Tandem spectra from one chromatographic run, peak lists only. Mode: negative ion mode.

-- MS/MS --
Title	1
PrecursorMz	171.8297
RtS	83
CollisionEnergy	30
mass/charge, I(rel)
134.8635, 8759
136.8609, 9999
171.8297, 4274

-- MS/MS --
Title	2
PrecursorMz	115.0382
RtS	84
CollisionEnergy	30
mass/charge, I(rel)
55.2002, 3877
63.6242, 3717
71.0485, 9999
83.5117, 4024
87.5024, 4312

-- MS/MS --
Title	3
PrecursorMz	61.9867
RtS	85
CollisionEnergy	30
mass/charge, I(rel)
61.9867, 9999

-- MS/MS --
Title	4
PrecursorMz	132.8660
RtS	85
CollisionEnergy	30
mass/charge, I(rel)
62.3908, 107
76.9691, 139
132.8660, 9999

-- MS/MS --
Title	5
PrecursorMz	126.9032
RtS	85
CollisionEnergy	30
mass/charge, I(rel)
64.0025, 94
89.8738, 94
126.9032, 9999

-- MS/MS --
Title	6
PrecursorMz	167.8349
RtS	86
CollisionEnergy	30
mass/charge, I(rel)
132.8660, 9999
167.8349, 2154

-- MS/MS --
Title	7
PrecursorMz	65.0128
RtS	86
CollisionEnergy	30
mass/charge, I(rel)
64.0051, 214
64.6964, 110
64.9441, 147
65.0128, 9999

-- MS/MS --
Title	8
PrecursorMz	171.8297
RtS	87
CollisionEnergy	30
mass/charge, I(rel)
115.9189, 314
134.8634, 9472
136.8609, 9999
171.8297, 4218

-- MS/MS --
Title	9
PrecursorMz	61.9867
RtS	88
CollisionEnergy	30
mass/charge, I(rel)
61.9867, 9999

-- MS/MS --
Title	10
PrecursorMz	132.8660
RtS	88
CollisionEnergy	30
mass/charge, I(rel)
64.5313, 106
118.8660, 117
121.7045, 115
132.8660, 9999

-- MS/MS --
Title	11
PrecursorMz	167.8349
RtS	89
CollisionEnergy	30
mass/charge, I(rel)
132.8660, 9999
167.8350, 2151

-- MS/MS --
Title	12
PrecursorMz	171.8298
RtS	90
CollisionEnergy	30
mass/charge, I(rel)
134.8635, 9896
136.8610, 9999
171.8299, 4516

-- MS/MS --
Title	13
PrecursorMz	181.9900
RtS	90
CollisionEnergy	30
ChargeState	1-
mass/charge, I(rel)
105.9586, 58
181.9899, 9999

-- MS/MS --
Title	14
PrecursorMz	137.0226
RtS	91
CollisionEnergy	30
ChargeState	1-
mass/charge, I(rel)
93.0328, 9999
137.0222, 5108

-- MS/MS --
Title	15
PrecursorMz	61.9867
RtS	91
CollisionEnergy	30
mass/charge, I(rel)
61.9867, 9999

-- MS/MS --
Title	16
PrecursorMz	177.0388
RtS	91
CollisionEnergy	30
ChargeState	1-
mass/charge, I(rel)
54.4064, 7006
63.0041, 9999
65.1327, 6845
68.0444, 7284
95.2761, 7192
162.2398, 6694

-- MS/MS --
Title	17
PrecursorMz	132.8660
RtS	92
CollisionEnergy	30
mass/charge, I(rel)
59.1879, 101
132.8660, 9999

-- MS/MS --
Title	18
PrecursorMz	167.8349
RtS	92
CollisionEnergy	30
mass/charge, I(rel)
132.8660, 9999
167.8349, 2276

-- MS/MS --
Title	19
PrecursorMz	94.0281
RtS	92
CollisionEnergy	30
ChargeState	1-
mass/charge, I(rel)
66.0332, 762
73.0675, 57
94.0281, 9999

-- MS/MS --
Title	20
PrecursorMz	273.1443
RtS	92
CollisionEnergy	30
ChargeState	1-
mass/charge, I(rel)
50.2774, 6503
62.2317, 5556
67.1800, 5322
69.8506, 5781
85.3491, 5361
103.5211, 6303
126.5990, 6147
175.0236, 9999
204.3493, 6030

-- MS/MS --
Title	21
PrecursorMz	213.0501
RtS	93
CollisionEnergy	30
mass/charge, I(rel)
63.9606, 4693
64.9685, 9999
93.0521, 1060
136.0418, 979
142.0031, 1141
147.0991, 1425
149.1143, 5886
156.0108, 734
197.9907, 921

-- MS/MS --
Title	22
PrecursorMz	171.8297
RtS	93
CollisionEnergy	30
mass/charge, I(rel)
134.8636, 9999
136.8610, 9945
171.8296, 4777

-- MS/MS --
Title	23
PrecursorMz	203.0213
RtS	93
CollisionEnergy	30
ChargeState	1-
mass/charge, I(rel)
50.6411, 7402
54.0989, 7773
69.8309, 9179
78.1079, 8359
94.4776, 9677
163.9351, 9999

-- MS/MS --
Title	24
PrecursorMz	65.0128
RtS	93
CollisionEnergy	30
mass/charge, I(rel)
62.0031, 86
65.0128, 9999

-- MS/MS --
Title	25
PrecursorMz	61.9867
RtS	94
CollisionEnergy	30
mass/charge, I(rel)
61.9867, 9999

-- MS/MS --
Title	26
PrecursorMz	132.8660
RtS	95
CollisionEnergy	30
mass/charge, I(rel)
50.3203, 104
65.9514, 112
71.2434, 115
72.4234, 112
132.8660, 9999

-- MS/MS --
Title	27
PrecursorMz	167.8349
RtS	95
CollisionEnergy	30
mass/charge, I(rel)
132.8660, 9999
167.8346, 1947

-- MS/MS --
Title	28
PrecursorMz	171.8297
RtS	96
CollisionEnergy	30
mass/charge, I(rel)
115.9186, 405
134.8635, 9984
136.8610, 9999
171.8299, 4074

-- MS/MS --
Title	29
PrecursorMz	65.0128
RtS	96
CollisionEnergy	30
mass/charge, I(rel)
64.9442, 157
65.0128, 9999

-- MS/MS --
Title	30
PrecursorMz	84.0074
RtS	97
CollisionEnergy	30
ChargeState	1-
mass/charge, I(rel)
56.3182, 9999

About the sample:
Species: Homo sapiens
Acquired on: Thermo Q Exactive Plus Orbitrap
Study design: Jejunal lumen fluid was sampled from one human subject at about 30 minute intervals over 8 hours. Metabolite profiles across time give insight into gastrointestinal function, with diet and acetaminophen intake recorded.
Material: jejunum lumen supernatant
Method: HILIC, negative mode
Time: time point 1
Run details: factor: Time point 1
Dataset: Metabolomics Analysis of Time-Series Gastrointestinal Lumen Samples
